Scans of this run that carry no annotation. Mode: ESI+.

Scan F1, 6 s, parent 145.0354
strong (>30%): 122.0193
medium (5-30%): 84.9598 97.0078 121.9662
weak (<5%): 102.9703 126.9554

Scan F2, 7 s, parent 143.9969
strong (>30%): 84.9599 122.0194
medium (5-30%): 97.0077 102.9704 120.0237 120.9808 121.9662
weak (<5%): 78.9973 83.9299 102.9485 119.9509

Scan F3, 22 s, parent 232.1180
strong (>30%): 70.0655 86.0965 101.0598 168.1018 186.1127 196.0966 214.1076 232.1159
medium (5-30%): 55.0548 60.0560 72.0811 81.0337 84.0809 86.0602 88.0758 90.0551 98.0601 100.0757 112.0757 114.0550 114.0665 114.0912 116.0708 128.0707 132.0655 140.0707 150.0921 154.0864 158.0925 172.0968 175.1195 178.0861 184.0966 186.0760 214.0891 214.1440

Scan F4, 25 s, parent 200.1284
strong (>30%): 72.0810 84.0810 86.0965 98.0964 182.0939 200.1260
medium (5-30%): 58.0657 70.0654 74.0969 84.0448 85.0287 86.0603 87.0447 98.0603 100.0761 110.0717 114.0667 126.0552 128.1073 136.0768 144.0663 154.0866 154.0982 154.1232 163.0869 173.1292 182.0791 182.1179
weak (<5%): 69.0704 129.1032 136.0864 138.0556 139.0865 141.1024 154.0498 182.0462

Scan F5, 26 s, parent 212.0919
strong (>30%): 101.0598 112.0394 212.0901
medium (5-30%): 55.0547 70.0654 82.0653 83.0493 84.0810 86.0965 87.0440 116.0703 125.0708 126.0550 152.0707 166.0862 166.0980 194.0810 194.0953
weak (<5%): 59.0498 96.0445 98.0601 108.0445 109.0760 110.0601 110.0714 111.0556 113.0824 120.0809 124.0871 138.0544 168.0662 176.0703 188.9248 189.0065 193.9296 195.1254

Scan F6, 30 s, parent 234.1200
strong (>30%): 55.0547 70.0653 72.0810 81.9215 84.0810 84.9600 86.0965 101.0600 129.1024 132.0806 134.0713 152.1177 176.0708

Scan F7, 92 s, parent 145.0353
strong (>30%): 122.0193
medium (5-30%): 84.9598 97.0076 121.9658
weak (<5%): 102.9703 104.0088

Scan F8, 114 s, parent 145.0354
strong (>30%): 122.0193
medium (5-30%): 84.9598 97.0077 121.9661
weak (<5%): 62.9295 102.9703 104.0086

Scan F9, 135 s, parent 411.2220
strong (>30%): 411.2206
medium (5-30%): 70.0655 84.0809 283.3191 381.2103

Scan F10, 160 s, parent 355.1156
strong (>30%): 355.1161
medium (5-30%): 84.0810 86.0965 168.0020 196.1451

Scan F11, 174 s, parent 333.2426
strong (>30%): 333.2437
medium (5-30%): 84.0811 86.0967 107.0859 120.0808 140.8532 159.1146 161.1322 169.1024 190.9632
weak (<5%): 56.9653

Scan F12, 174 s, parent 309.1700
strong (>30%): 309.1655
medium (5-30%): 136.0755 218.9783
weak (<5%): 78.0982 82.0933

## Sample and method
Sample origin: Rattus
Acquired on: Q Exactive
Preparation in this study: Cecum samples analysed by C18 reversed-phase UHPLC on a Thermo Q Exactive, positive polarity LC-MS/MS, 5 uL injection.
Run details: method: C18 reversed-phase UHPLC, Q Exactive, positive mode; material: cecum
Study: SEED - Rat Cecum
